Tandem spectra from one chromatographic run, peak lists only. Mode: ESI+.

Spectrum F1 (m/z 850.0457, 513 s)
TALL, above 25% of base peak: m/z 808.001
MEDIUM, 5-25%: m/z 83.022	117.093	166.954	175.134	299.928	675.969	716.724	808.998	850.043

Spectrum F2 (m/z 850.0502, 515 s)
TALL, above 25% of base peak: m/z 808.002	850.039
MEDIUM, 5-25%: m/z 143.055	232.919	532.683	618.898	675.998	736.733	808.956	809.002

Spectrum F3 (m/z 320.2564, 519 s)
TALL, above 25% of base peak: m/z 320.257
MEDIUM, 5-25%: m/z 133.064	151.084	212.878	267.881	290.892	297.025	305.852	318.325
SHORT, below 5%: m/z 302.842

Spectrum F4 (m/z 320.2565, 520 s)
TALL, above 25% of base peak: m/z 320.256
MEDIUM, 5-25%: m/z 159.055	234.917	244.193	286.854	296.889	299.900
SHORT, below 5%: m/z 255.972

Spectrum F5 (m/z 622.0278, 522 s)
TALL, above 25% of base peak: m/z 622.031
MEDIUM, 5-25%: m/z 270.931	287.943	353.200	393.985	453.804	510.491	515.256	536.884	619.372

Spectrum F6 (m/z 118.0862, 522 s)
TALL, above 25% of base peak: m/z 118.085
MEDIUM, 5-25%: m/z 76.933	77.003	94.940	100.077

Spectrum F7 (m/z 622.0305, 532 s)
TALL, above 25% of base peak: m/z 622.027
MEDIUM, 5-25%: m/z 171.955	208.967	298.873	329.165	333.944	373.968	380.962	582.550	619.363

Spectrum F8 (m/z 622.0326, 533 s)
TALL, above 25% of base peak: m/z 622.024
MEDIUM, 5-25%: m/z 178.945	266.948	313.904	327.859	331.956	375.123	408.013	540.008	619.376

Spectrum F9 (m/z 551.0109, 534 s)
TALL, above 25% of base peak: m/z 115.962	132.974	206.963	243.132	528.497	528.993	536.996	537.998	538.998	539.485

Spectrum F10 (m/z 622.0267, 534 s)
TALL, above 25% of base peak: m/z 622.029
MEDIUM, 5-25%: m/z 286.994	310.012	322.239	463.864	558.017	573.392	618.382	619.310	620.345

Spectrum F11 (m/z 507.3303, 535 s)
TALL, above 25% of base peak: m/z 507.330
SHORT, below 5%: m/z 179.064	278.882	291.897	314.787	421.222	428.892	441.956	453.987	460.212

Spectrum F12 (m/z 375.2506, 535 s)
TALL, above 25% of base peak: m/z 375.250
MEDIUM, 5-25%: m/z 149.058	204.063	206.090	230.979	308.882	311.943	328.827	363.885	372.715

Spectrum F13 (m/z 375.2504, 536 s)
TALL, above 25% of base peak: m/z 375.251
MEDIUM, 5-25%: m/z 313.152	329.232
SHORT, below 5%: m/z 193.011	194.103	310.956	315.197	328.978	329.896	345.027

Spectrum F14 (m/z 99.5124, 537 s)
TALL, above 25% of base peak: m/z 87.005	88.007	88.019	89.003	90.949	96.009	97.009	98.007

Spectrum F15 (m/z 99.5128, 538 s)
TALL, above 25% of base peak: m/z 87.005	88.022	97.009
MEDIUM, 5-25%: m/z 88.004	96.009	97.993	98.010

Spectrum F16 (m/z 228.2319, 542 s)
TALL, above 25% of base peak: m/z 99.972	129.974	157.956	159.959	163.000	196.102	197.981	209.192	217.081	221.893

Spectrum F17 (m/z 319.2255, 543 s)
TALL, above 25% of base peak: m/z 319.227
MEDIUM, 5-25%: m/z 151.089	156.877	220.878	236.907	253.863	280.951	294.906	296.915	296.958

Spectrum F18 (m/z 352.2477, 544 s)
TALL, above 25% of base peak: m/z 165.112	194.115
MEDIUM, 5-25%: m/z 116.990	139.884	180.105	210.099	224.937	232.030	306.226	350.204

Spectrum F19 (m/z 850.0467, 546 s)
TALL, above 25% of base peak: m/z 807.997	850.057
MEDIUM, 5-25%: m/z 117.099	183.923	225.969	227.924	245.934	675.981	766.579	808.999

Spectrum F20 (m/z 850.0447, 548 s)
TALL, above 25% of base peak: m/z 807.999	850.046
MEDIUM, 5-25%: m/z 245.939	356.078	543.963	595.956	675.981	696.024	809.016	809.996

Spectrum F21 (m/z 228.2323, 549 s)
TALL, above 25% of base peak: m/z 228.231
MEDIUM, 5-25%: m/z 115.960	118.986	165.965	186.975	203.176	204.889	204.993	212.774	222.150

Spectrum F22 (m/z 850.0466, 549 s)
TALL, above 25% of base peak: m/z 807.992	850.046
MEDIUM, 5-25%: m/z 101.070	245.943	418.492	523.767	675.982	676.975	807.900	809.001

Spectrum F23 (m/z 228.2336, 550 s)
TALL, above 25% of base peak: m/z 228.232
MEDIUM, 5-25%: m/z 117.977	119.085	134.962	143.977	145.955	159.974	186.952	195.149	204.984

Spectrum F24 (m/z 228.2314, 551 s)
TALL, above 25% of base peak: m/z 204.964	228.232
MEDIUM, 5-25%: m/z 85.101	119.975	144.987	145.957	170.980	181.017	181.948	204.997

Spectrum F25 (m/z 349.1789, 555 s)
TALL, above 25% of base peak: m/z 349.179
MEDIUM, 5-25%: m/z 81.019	129.060	173.118	176.952	194.114	210.108	300.088	305.919	319.387

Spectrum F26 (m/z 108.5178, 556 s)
TALL, above 25% of base peak: m/z 87.004	88.007	94.013	96.013

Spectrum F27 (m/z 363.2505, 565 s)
TALL, above 25% of base peak: m/z 363.249
MEDIUM, 5-25%: m/z 226.891	227.996	230.844	247.008	279.191	292.814	324.222	328.898	330.838

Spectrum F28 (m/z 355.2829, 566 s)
TALL, above 25% of base peak: m/z 331.307	355.278
MEDIUM, 5-25%: m/z 75.024	125.133	131.094	133.957	135.082	235.962	331.270	353.272

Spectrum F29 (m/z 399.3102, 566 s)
TALL, above 25% of base peak: m/z 399.307
MEDIUM, 5-25%: m/z 125.025	225.045	258.860	275.886	280.955	305.256	331.301	391.229	397.290

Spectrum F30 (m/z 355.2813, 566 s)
TALL, above 25% of base peak: m/z 355.282
MEDIUM, 5-25%: m/z 83.011	87.062	188.920	218.234	247.875	250.881	313.216	331.295	353.279

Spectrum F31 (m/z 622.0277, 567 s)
TALL, above 25% of base peak: m/z 619.436	622.024
MEDIUM, 5-25%: m/z 231.025	245.933	256.935	283.017	284.135	314.962	478.897	620.390

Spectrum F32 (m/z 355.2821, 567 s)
TALL, above 25% of base peak: m/z 355.281
MEDIUM, 5-25%: m/z 80.945	95.011	167.183	212.870	230.064	239.018	331.300	353.082
SHORT, below 5%: m/z 135.002

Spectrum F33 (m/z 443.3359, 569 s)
TALL, above 25% of base peak: m/z 443.333
MEDIUM, 5-25%: m/z 152.978	212.936	212.970	254.246	289.059	361.721	382.864	414.861	425.330

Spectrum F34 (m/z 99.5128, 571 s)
TALL, above 25% of base peak: m/z 87.003	88.005	97.011
MEDIUM, 5-25%: m/z 78.999	88.023	96.010	98.008

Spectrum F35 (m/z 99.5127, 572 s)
TALL, above 25% of base peak: m/z 97.010
MEDIUM, 5-25%: m/z 87.002	88.005	89.002	90.952	96.010

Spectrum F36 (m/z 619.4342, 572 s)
TALL, above 25% of base peak: m/z 619.441
MEDIUM, 5-25%: m/z 181.007	221.997	227.928	269.932	342.402	402.813	512.727
SHORT, below 5%: m/z 162.999	492.674

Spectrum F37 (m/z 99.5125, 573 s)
TALL, above 25% of base peak: m/z 96.013	97.010
MEDIUM, 5-25%: m/z 88.004	88.023	98.007
SHORT, below 5%: m/z 80.939

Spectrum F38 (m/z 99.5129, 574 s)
TALL, above 25% of base peak: m/z 87.005	97.010
MEDIUM, 5-25%: m/z 80.002	96.980	98.007

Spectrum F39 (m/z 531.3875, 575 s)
TALL, above 25% of base peak: m/z 531.385
MEDIUM, 5-25%: m/z 191.013
SHORT, below 5%: m/z 87.097	140.962	341.360	342.228	382.916	402.785	453.782	477.807

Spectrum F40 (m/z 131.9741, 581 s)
TALL, above 25% of base peak: m/z 86.092	88.003	97.010	106.016	109.017	111.019	115.963	116.972	116.995

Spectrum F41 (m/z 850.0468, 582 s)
TALL, above 25% of base peak: m/z 808.002
MEDIUM, 5-25%: m/z 145.083	245.933	328.969	539.982	563.966	675.982	807.840	809.016	850.055

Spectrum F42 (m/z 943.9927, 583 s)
TALL, above 25% of base peak: m/z 943.991
MEDIUM, 5-25%: m/z 83.020	209.129	273.155	303.040	358.814	495.732	701.071	814.667	915.067

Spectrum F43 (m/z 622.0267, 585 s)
TALL, above 25% of base peak: m/z 619.373	622.034
MEDIUM, 5-25%: m/z 125.988	195.960	245.938	274.934	428.300	436.763	477.990	486.783

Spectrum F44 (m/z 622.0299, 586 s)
TALL, above 25% of base peak: m/z 622.033
MEDIUM, 5-25%: m/z 245.938	287.958	384.731	529.355	540.002	543.529	618.871	619.379	620.362

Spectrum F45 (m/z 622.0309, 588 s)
TALL, above 25% of base peak: m/z 622.025
MEDIUM, 5-25%: m/z 168.006	200.998	223.117	329.956	367.074	393.979	418.293	477.991	619.386

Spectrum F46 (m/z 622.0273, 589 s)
TALL, above 25% of base peak: m/z 622.026
MEDIUM, 5-25%: m/z 129.963	222.026	287.950	288.930	393.865	393.972	468.474	540.003	588.333

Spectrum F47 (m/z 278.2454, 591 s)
TALL, above 25% of base peak: m/z 278.246
MEDIUM, 5-25%: m/z 80.948	83.020	140.989	192.905	221.110	243.144	251.918	254.947	261.255

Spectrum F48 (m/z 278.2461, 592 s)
TALL, above 25% of base peak: m/z 278.247
MEDIUM, 5-25%: m/z 82.118	162.054	190.978	195.878	207.081	233.913	252.941	263.231	271.865

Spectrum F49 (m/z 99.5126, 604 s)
TALL, above 25% of base peak: m/z 79.005	88.006	97.011
MEDIUM, 5-25%: m/z 98.007

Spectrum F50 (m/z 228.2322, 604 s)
TALL, above 25% of base peak: m/z 228.233
MEDIUM, 5-25%: m/z 98.106	125.122	141.990	154.024	163.965	181.023	188.081	204.973	212.149

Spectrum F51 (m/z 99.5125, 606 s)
TALL, above 25% of base peak: m/z 87.003	97.010	98.008
MEDIUM, 5-25%: m/z 88.003	93.002	96.014

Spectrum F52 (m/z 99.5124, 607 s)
TALL, above 25% of base peak: m/z 88.005	96.009	97.010
MEDIUM, 5-25%: m/z 78.993	87.002	89.005	90.950

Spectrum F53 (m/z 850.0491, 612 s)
TALL, above 25% of base peak: m/z 807.998	809.001	850.049
MEDIUM, 5-25%: m/z 245.935	337.225	340.921	411.945	583.978	675.970	837.628

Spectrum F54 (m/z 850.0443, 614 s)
TALL, above 25% of base peak: m/z 807.998	850.044
MEDIUM, 5-25%: m/z 451.948	563.954	675.990	807.849	809.002	847.586
SHORT, below 5%: m/z 545.661	550.698

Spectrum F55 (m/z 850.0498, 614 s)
TALL, above 25% of base peak: m/z 808.001	850.053
MEDIUM, 5-25%: m/z 111.895	245.934	452.949	543.978	675.977	808.998
SHORT, below 5%: m/z 185.032	532.672

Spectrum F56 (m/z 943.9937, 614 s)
TALL, above 25% of base peak: m/z 943.987
MEDIUM, 5-25%: m/z 305.236	396.694	489.517	610.772	666.570	672.840	732.404	764.688	806.370

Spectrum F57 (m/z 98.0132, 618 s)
TALL, above 25% of base peak: m/z 88.001	98.014
MEDIUM, 5-25%: m/z 90.921

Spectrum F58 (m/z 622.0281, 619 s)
TALL, above 25% of base peak: m/z 622.033
MEDIUM, 5-25%: m/z 138.100	207.959	274.927	290.933	538.687	540.011	573.387	619.354	620.449

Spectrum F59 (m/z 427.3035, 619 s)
TALL, above 25% of base peak: m/z 425.290	427.308
MEDIUM, 5-25%: m/z 244.805	288.923	330.324	369.267	394.399	404.873	425.200	425.755

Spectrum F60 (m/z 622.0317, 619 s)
TALL, above 25% of base peak: m/z 622.029
MEDIUM, 5-25%: m/z 154.130	331.953	391.984	393.981	477.978	573.374	579.591	619.362	620.378

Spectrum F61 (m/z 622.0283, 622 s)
TALL, above 25% of base peak: m/z 622.033
MEDIUM, 5-25%: m/z 133.068	287.947	294.253	295.111	352.963	506.594	540.020	553.265	557.789

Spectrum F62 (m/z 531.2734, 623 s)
TALL, above 25% of base peak: m/z 119.085	133.064	531.275
MEDIUM, 5-25%: m/z 85.029	120.090	134.067	213.087	397.201	513.993
SHORT, below 5%: m/z 498.297

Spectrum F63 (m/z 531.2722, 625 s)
TALL, above 25% of base peak: m/z 119.086
MEDIUM, 5-25%: m/z 117.017	120.087	133.065	135.067	263.123	411.170	466.753	509.000	531.271

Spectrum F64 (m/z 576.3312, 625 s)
TALL, above 25% of base peak: m/z 119.085	263.126	397.198	531.277	576.326
MEDIUM, 5-25%: m/z 83.021	161.096	173.095	248.876	541.825

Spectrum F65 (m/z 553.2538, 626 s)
TALL, above 25% of base peak: m/z 528.001	536.990	553.252
MEDIUM, 5-25%: m/z 115.963	237.171	256.272	419.205	529.000	539.487	539.994

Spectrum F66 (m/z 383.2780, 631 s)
TALL, above 25% of base peak: m/z 383.277
MEDIUM, 5-25%: m/z 143.022	163.153	172.052	249.963	298.805	310.968	372.850	379.784	381.255

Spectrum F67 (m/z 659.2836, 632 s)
TALL, above 25% of base peak: m/z 659.286
MEDIUM, 5-25%: m/z 209.935	268.272	285.089	383.735	391.313	563.678	610.017	627.909	651.633

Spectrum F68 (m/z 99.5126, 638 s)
TALL, above 25% of base peak: m/z 88.006	88.023	89.001	96.010	97.009
MEDIUM, 5-25%: m/z 98.009

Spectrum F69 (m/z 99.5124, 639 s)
TALL, above 25% of base peak: m/z 87.006	97.009	98.008
MEDIUM, 5-25%: m/z 79.000	88.022	89.005

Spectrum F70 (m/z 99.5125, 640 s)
TALL, above 25% of base peak: m/z 88.005	97.009	98.010
MEDIUM, 5-25%: m/z 87.003	90.948	92.945

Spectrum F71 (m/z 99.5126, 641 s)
TALL, above 25% of base peak: m/z 97.011
MEDIUM, 5-25%: m/z 88.001	92.952	97.123	98.008

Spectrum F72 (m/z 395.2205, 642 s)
TALL, above 25% of base peak: m/z 160.987	349.184	367.201	372.197
MEDIUM, 5-25%: m/z 143.000	154.087	157.894	177.009	191.000	374.205

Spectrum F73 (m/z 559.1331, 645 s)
TALL, above 25% of base peak: m/z 559.130
MEDIUM, 5-25%: m/z 150.047	207.033	220.917	299.069	336.173	373.107	467.001	524.734	556.368

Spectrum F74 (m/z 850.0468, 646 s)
TALL, above 25% of base peak: m/z 808.000	850.040
MEDIUM, 5-25%: m/z 563.969	635.978	661.838	675.983	808.999
SHORT, below 5%: m/z 145.090	245.934	359.960

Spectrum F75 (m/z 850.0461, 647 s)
TALL, above 25% of base peak: m/z 808.001
MEDIUM, 5-25%: m/z 675.980	692.040	807.937	808.984	809.999	850.042
SHORT, below 5%: m/z 114.965	124.110	307.294

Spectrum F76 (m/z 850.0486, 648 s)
TALL, above 25% of base peak: m/z 807.995	809.000	850.051
MEDIUM, 5-25%: m/z 247.932	299.935	359.947	457.722	675.988	693.990	807.908

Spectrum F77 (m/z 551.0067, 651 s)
TALL, above 25% of base peak: m/z 87.045	115.965	133.977	200.120	509.738	528.001	530.838	537.001	537.507	538.011

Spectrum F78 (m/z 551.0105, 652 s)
TALL, above 25% of base peak: m/z 87.047	115.964	200.122	483.692	527.996	528.497	529.982	537.002	537.500	539.512

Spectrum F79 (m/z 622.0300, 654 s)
TALL, above 25% of base peak: m/z 619.358	622.034
MEDIUM, 5-25%: m/z 117.091	226.926	267.947	414.931	466.734	520.775	539.564	540.011

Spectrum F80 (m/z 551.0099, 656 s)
TALL, above 25% of base peak: m/z 526.490	527.998	528.977	537.001	537.020	537.996	539.496	539.997
MEDIUM, 5-25%: m/z 186.953	538.498

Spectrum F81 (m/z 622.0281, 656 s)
TALL, above 25% of base peak: m/z 622.035
MEDIUM, 5-25%: m/z 184.046	210.921	230.926	283.219	304.915	514.726	618.967	619.374	620.363

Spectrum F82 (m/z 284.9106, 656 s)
TALL, above 25% of base peak: m/z 228.897	234.906	251.912	261.897	279.908
MEDIUM, 5-25%: m/z 233.905	238.882	245.892	253.912	262.326

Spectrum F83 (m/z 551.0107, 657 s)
TALL, above 25% of base peak: m/z 286.824	526.491	528.005	528.480	531.406	536.997	538.002	539.497
MEDIUM, 5-25%: m/z 308.803	317.005

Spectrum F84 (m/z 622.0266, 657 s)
TALL, above 25% of base peak: m/z 619.303	622.026
MEDIUM, 5-25%: m/z 184.887	316.208	456.051	515.334	558.010	558.040	620.361	620.408

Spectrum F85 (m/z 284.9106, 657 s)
TALL, above 25% of base peak: m/z 215.886	233.905	242.284	261.892	262.895	263.897	279.907
MEDIUM, 5-25%: m/z 238.880	244.290	246.885

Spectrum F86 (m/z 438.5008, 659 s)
TALL, above 25% of base peak: m/z 438.506
MEDIUM, 5-25%: m/z 80.935	97.102	186.018	272.305	317.888	401.786
SHORT, below 5%: m/z 191.002	295.086	357.807

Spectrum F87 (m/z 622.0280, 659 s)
TALL, above 25% of base peak: m/z 622.025
MEDIUM, 5-25%: m/z 115.075	140.006	361.250	411.977	573.336	578.202	619.263	619.359	620.359

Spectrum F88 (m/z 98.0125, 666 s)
TALL, above 25% of base peak: m/z 88.005	95.509

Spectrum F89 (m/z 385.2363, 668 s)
TALL, above 25% of base peak: m/z 383.275	385.234
MEDIUM, 5-25%: m/z 83.021	133.974	170.159	181.012	221.055	338.348	351.285	369.203

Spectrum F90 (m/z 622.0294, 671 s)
TALL, above 25% of base peak: m/z 619.355	622.032
MEDIUM, 5-25%: m/z 175.137	270.918	271.925	329.957	371.044	533.809	592.664	603.408

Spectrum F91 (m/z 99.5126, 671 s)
TALL, above 25% of base peak: m/z 88.003	97.009	98.006
MEDIUM, 5-25%: m/z 89.012	97.039

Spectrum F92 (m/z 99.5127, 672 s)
TALL, above 25% of base peak: m/z 88.007	97.010
MEDIUM, 5-25%: m/z 74.937	79.000	83.997	98.006
SHORT, below 5%: m/z 92.948

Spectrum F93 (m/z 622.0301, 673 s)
TALL, above 25% of base peak: m/z 619.375	622.029
MEDIUM, 5-25%: m/z 87.046	245.942	369.271	385.264	413.977	477.996	618.724	619.513

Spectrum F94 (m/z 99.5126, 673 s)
TALL, above 25% of base peak: m/z 97.009
MEDIUM, 5-25%: m/z 74.939	88.005	92.947	98.006

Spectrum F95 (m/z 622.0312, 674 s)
TALL, above 25% of base peak: m/z 622.033
MEDIUM, 5-25%: m/z 175.084	200.121	288.934	289.947	371.967	455.988	540.004	619.360	620.386

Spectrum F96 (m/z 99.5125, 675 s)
TALL, above 25% of base peak: m/z 97.011	99.514
MEDIUM, 5-25%: m/z 87.994	96.986	97.517	97.524

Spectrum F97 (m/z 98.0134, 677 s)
TALL, above 25% of base peak: m/z 83.996	88.005	98.014

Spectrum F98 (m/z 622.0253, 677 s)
TALL, above 25% of base peak: m/z 622.031
MEDIUM, 5-25%: m/z 80.950	216.935	243.937	311.219	361.026	393.970	557.937	619.351	619.461

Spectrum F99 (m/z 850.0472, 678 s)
TALL, above 25% of base peak: m/z 807.995	809.019
MEDIUM, 5-25%: m/z 144.028	155.987	207.948	583.972	675.978	805.519	807.927	850.042

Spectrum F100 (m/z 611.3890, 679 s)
TALL, above 25% of base peak: m/z 611.389
MEDIUM, 5-25%: m/z 87.043	200.111	608.909
SHORT, below 5%: m/z 115.068	258.136	345.237	402.254	588.898	609.414

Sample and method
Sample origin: Mus musculus
Acquired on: Bruker impact HD (Q-TOF)
Preparation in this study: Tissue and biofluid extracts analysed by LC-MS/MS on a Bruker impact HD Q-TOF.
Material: urine
Time: embryonic day 17.5
Treatment: poly(I:C) (maternal immune stimulation)
Title: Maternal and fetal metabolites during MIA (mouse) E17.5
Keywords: Microbiome, pregnancy, fetomaternal
